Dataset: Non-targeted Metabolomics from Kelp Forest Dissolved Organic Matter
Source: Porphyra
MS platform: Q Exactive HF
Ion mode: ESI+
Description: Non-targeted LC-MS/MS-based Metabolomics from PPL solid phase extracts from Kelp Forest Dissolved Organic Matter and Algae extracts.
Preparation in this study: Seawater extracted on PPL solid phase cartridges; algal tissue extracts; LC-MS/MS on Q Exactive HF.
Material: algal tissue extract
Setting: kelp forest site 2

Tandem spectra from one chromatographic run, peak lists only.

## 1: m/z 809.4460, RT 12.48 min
```
809.4452;100
581.2366;58
555.2215;41
329.0273;27
270.9873;19
184.0732;10
303.3087;8
74.0970;6
273.1768;6
303.3463;5
198.9634;5
288.9958;5
89.9363;4
371.8887;4
```

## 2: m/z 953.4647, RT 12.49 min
```
885.4764;100
583.2520;52
629.2357;22
329.0278;22
270.9861;14
347.1988;8
```

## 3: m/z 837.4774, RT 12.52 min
```
837.4749;100
583.2520;49
329.0277;33
581.2397;28
270.9855;17
609.2676;8
555.2234;7
288.9986;5
184.0736;5
133.1185;4
301.1712;4
93.9211;4
180.8048;4
93.0506;4
```

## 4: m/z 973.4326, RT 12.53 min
```
905.4454;100
603.2197;46
329.0280;28
629.2371;22
837.4761;18
270.9868;17
303.3095;7
347.1960;6
321.1796;5
583.2490;4
288.9947;4
```

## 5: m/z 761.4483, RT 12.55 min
```
535.4330;100
184.0733;82
303.3398;20
325.2344;16
674.5384;12
124.9997;11
86.0970;10
285.2424;7
363.4442;6
128.9773;6
193.9407;5
```

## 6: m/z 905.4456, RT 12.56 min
```
905.4454;100
603.2212;73
329.0276;52
629.2359;43
270.9853;28
837.4741;15
347.1944;9
288.9957;8
321.1792;8
198.9656;7
583.2535;6
303.3261;6
286.9817;5
228.9760;4
```

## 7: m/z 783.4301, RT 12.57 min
```
783.4306;100
555.2209;82
184.0735;39
329.0272;32
270.9862;21
583.2535;13
273.1807;10
527.1909;8
198.9650;6
288.9976;6
87.0458;5
86.0969;5
185.0772;5
228.9748;4
```

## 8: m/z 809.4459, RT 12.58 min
```
809.4456;100
581.2364;45
555.2203;35
329.0272;30
270.9863;22
273.1797;7
303.3281;6
299.1960;6
184.0741;6
74.0970;4
288.9980;4
598.3859;4
89.9364;3
88.9972;3
```

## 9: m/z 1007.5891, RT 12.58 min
```
939.6017;100
683.3614;20
659.3609;12
521.3080;9
777.5416;6
405.1337;5
497.3036;4
```

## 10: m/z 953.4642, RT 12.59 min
```
885.4763;100
583.2522;55
629.2351;23
329.0273;22
270.9860;17
347.1946;6
303.3270;5
```

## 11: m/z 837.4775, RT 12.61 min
```
837.4763;100
583.2518;48
581.2377;37
329.0281;29
270.9854;28
74.0971;10
555.2203;9
198.9649;8
609.2670;7
184.0735;7
299.1947;5
288.9960;5
301.2093;4
581.9639;4
```

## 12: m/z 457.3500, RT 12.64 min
```
457.3522;100
74.0968;5
303.3329;5
337.9070;4
73.9565;3
```

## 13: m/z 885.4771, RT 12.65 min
```
885.4763;100
583.2518;74
329.0276;39
629.2361;33
270.9854;24
347.1949;10
198.9649;6
288.9957;5
301.2115;5
228.9755;3
286.9811;3
```

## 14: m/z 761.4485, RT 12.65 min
```
535.4332;100
184.0736;63
325.2353;18
674.5368;12
185.0764;10
303.3510;8
303.3100;8
86.0970;7
124.9987;4
133.8667;4
```

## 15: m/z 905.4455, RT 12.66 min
```
905.4461;100
603.2205;61
629.2346;39
329.0274;34
837.4762;29
270.9859;27
347.1942;11
583.2550;9
288.9979;6
198.9654;6
321.1808;5
581.2347;3
228.9758;3
67.0231;3
```

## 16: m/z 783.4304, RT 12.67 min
```
783.4296;100
555.2213;59
184.0736;33
329.0273;29
270.9858;21
527.1874;12
583.2516;11
288.9962;7
273.1807;6
86.0970;5
303.3292;5
87.0457;4
146.9821;4
228.9749;3
```

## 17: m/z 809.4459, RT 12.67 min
```
809.4424;100
581.2361;56
555.2211;38
329.0278;32
270.9869;16
184.0731;10
273.1811;8
265.9614;7
89.9359;5
198.9646;5
74.0968;5
299.1940;5
223.7994;4
288.9950;4
```

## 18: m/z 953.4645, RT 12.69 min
```
885.4759;100
583.2519;47
329.0274;21
629.2343;18
270.9867;13
347.1954;6
303.3292;5
```

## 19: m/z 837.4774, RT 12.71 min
```
837.4738;100
583.2511;42
581.2381;30
329.0277;26
270.9853;22
74.0970;8
609.2679;7
184.0729;7
287.0510;5
288.9973;4
```

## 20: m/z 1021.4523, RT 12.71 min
```
885.4754;100
583.2511;44
629.2377;24
329.0268;22
270.9863;13
303.3331;9
345.0243;7
347.1961;7
148.9256;6
301.2127;4
```

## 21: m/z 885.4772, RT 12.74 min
```
885.4755;100
583.2520;74
329.0276;36
629.2366;30
270.9858;23
347.1950;11
288.9977;6
301.2109;5
198.9646;5
```

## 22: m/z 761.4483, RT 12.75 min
```
535.4330;100
184.0732;79
325.2351;17
86.0969;15
674.5377;9
303.3216;6
303.3591;5
125.0004;5
367.3179;5
116.1141;5
73.0888;5
513.7350;5
```

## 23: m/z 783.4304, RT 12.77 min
```
783.4304;100
555.2211;70
329.0273;25
184.0733;23
270.9855;20
583.2508;14
527.1897;10
273.1815;8
146.9820;5
87.0458;4
288.9962;4
86.0969;4
185.0776;4
286.9807;3
```

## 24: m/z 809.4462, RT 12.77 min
```
809.4447;100
581.2380;39
555.2209;36
270.9860;19
329.0270;18
184.0738;9
265.9637;6
129.9878;6
226.9520;5
273.1795;5
89.9361;4
223.8022;4
90.9770;4
74.0973;4
```

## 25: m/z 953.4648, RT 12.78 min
```
885.4772;100
583.2523;46
329.0278;21
629.2352;17
270.9870;14
347.1951;5
217.8716;5
```

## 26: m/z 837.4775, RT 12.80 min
```
837.4757;100
583.2510;46
581.2338;31
329.0278;28
270.9858;19
299.1961;6
555.2164;5
609.2669;5
74.0973;5
182.9690;4
392.8078;4
286.9879;4
93.0511;4
198.9648;4
```

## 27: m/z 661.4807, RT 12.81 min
```
661.4791;100
74.0969;12
303.3225;6
64.9997;4
```

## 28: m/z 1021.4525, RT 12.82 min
```
885.4763;100
583.2540;34
629.2363;16
329.0277;11
270.9863;11
345.0236;6
148.9253;4
```

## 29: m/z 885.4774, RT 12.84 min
```
885.4760;100
583.2523;72
329.0280;33
629.2372;29
270.9859;20
347.1954;8
288.9954;5
301.2111;5
198.9654;5
```

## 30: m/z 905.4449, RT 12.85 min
```
905.4481;100
837.4726;67
603.2198;61
329.0272;45
629.2366;33
270.9865;29
583.2486;22
74.0969;18
581.2330;17
303.3231;14
321.1785;8
347.1961;8
288.9948;7
136.8369;5
```

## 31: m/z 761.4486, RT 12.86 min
```
535.4336;100
184.0736;78
674.5383;13
325.2364;10
303.3122;8
124.9995;8
185.0764;7
86.0965;7
422.8067;7
620.4689;6
183.7890;6
150.0469;6
73.0053;5
495.8181;5
```

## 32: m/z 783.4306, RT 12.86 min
```
783.4299;100
555.2212;58
329.0275;26
184.0734;23
270.9857;19
583.2506;17
527.1830;9
273.1805;8
288.9976;6
146.9819;5
86.0970;5
223.8015;4
87.0455;3
185.0775;3
```

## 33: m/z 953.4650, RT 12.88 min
```
885.4758;100
583.2528;52
329.0275;24
629.2363;21
270.9858;16
347.1956;7
301.2114;4
```

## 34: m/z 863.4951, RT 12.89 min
```
637.4803;100
863.4914;43
583.2531;20
399.2494;20
607.2509;16
325.2134;11
329.0284;11
353.2666;7
313.2746;7
270.9865;6
```

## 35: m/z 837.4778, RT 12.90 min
```
837.4757;100
583.2535;50
581.2357;28
329.0287;27
270.9861;15
555.2200;7
184.0725;6
288.9973;5
198.9661;4
299.1926;4
286.9822;4
609.2588;4
244.7846;4
129.0164;3
```

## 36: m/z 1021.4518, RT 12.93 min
```
885.4766;100
583.2517;43
629.2355;19
329.0271;15
270.9857;11
303.3378;7
345.0205;6
347.1946;5
148.9263;5
```

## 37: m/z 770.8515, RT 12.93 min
```
226.9516;100
90.9770;66
158.9641;66
362.9260;10
74.0969;8
610.5908;6
704.1572;6
389.7787;5
58.0026;5
```

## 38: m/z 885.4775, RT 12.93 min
```
885.4764;100
583.2520;64
329.0278;30
629.2361;29
270.9857;21
347.1955;9
288.9965;5
286.9812;4
301.2106;4
198.9644;4
228.9762;3
```

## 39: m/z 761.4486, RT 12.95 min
```
535.4343;100
184.0735;66
325.2360;14
303.3492;10
86.0969;8
303.3081;7
185.0772;7
70.9628;5
269.9857;5
138.0707;5
74.0968;5
163.9463;5
297.2001;5
460.6601;5
```

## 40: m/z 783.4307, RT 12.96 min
```
783.4299;100
555.2208;57
329.0269;26
184.0730;22
270.9859;18
583.2517;17
527.1885;10
273.1801;9
86.0969;7
146.9820;6
87.0453;5
185.0773;4
288.9960;4
124.9998;3
```

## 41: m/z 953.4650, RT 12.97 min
```
885.4768;100
583.2523;51
329.0279;21
629.2357;20
270.9856;19
217.8779;11
347.1952;9
288.9961;5
```

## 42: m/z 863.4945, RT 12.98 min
```
637.4800;100
863.4930;98
583.2520;52
607.2510;35
329.0281;28
399.2512;22
270.9854;18
325.2134;14
353.2660;7
301.2131;6
313.2766;5
303.3332;5
288.9983;4
```

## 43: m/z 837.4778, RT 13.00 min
```
837.4768;100
583.2505;44
329.0278;36
581.2382;29
270.9854;21
184.0732;8
368.8693;7
198.9653;6
323.0720;6
523.4756;6
476.5349;5
594.2197;5
326.6845;5
75.9364;5
```

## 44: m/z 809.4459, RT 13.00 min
```
809.4444;100
581.2358;60
555.2206;42
329.0271;29
270.9864;18
265.9637;17
90.9772;14
226.9521;13
303.3202;13
129.9879;13
184.0738;11
158.9650;9
698.9219;6
129.1085;6
```

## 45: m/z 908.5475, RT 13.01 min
```
801.5490;100
545.3088;19
497.3085;15
89.0587;4
```

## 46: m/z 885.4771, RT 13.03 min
```
885.4761;100
583.2521;60
329.0276;32
629.2374;29
270.9855;18
347.1977;9
198.9655;5
288.9960;5
74.0970;4
228.9756;3
301.2111;3
```

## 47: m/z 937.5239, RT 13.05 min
```
801.5486;100
545.3083;27
497.3058;13
74.0971;7
```

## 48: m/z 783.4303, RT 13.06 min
```
783.4307;100
555.2212;73
184.0735;42
329.0274;35
270.9854;24
583.2523;23
527.1880;14
273.1801;7
86.0969;7
146.9818;7
198.9646;5
223.7966;5
185.0763;4
87.0455;4
```

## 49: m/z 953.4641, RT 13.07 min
```
885.4756;100
583.2518;48
329.0287;24
629.2382;21
270.9862;13
347.1958;5
885.2815;5
303.3449;5
198.9647;5
148.9259;4
303.3077;4
```

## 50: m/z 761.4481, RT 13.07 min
```
184.0735;100
535.4330;80
86.0969;16
325.2375;13
185.0768;10
303.3402;8
588.6334;7
278.0370;6
120.9657;5
125.0978;5
```

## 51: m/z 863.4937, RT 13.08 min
```
863.4920;100
637.4795;57
583.2526;55
607.2515;33
329.0277;31
270.9853;16
399.2492;12
325.2144;8
313.2745;5
288.9970;5
303.3381;5
301.2127;4
95.9411;4
198.9645;4
```

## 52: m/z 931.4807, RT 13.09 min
```
863.4909;100
583.2518;43
607.2534;28
329.0274;17
270.9859;12
```

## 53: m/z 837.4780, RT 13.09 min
```
837.4776;100
583.2538;46
581.2409;23
329.0259;17
270.9858;17
184.0734;7
555.2227;6
226.8944;5
659.4125;5
142.8522;5
158.0767;4
139.0300;4
109.1004;4
```

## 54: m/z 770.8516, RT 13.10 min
```
226.9516;100
90.9771;55
158.9639;53
362.9267;9
184.0734;6
294.9388;5
660.8753;5
144.1106;4
127.0687;4
```

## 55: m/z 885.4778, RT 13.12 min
```
885.4774;100
583.2521;64
329.0275;36
629.2360;30
270.9860;22
347.1954;7
288.9975;5
198.9647;5
286.9804;3
301.2140;3
228.9766;3
```

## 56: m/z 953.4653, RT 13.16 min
```
885.4759;100
583.2516;53
329.0283;22
629.2373;20
270.9859;14
218.2056;14
```

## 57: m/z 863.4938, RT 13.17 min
```
863.4921;100
583.2524;44
607.2516;31
637.4794;26
329.0271;26
270.9857;18
325.2127;8
399.2522;5
288.9970;5
95.9407;4
198.9656;4
301.2112;3
313.2740;3
353.2657;2
```

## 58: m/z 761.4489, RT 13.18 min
```
184.0736;100
535.4331;74
303.3330;19
325.2340;14
185.0756;12
86.0968;12
674.5297;9
440.0027;7
305.0892;6
76.9393;6
362.0184;6
102.9397;6
218.1497;6
92.8829;6
```

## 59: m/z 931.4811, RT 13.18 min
```
863.4918;100
583.2520;40
607.2516;24
329.0277;17
270.9856;13
325.2105;4
95.9412;4
```

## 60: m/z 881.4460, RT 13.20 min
```
881.4463;100
603.2195;52
605.2360;40
329.0275;37
270.9861;27
323.1967;8
288.9990;6
303.3413;6
321.1824;6
286.9813;5
198.9652;5
97.9362;5
303.3091;4
617.6127;3
```
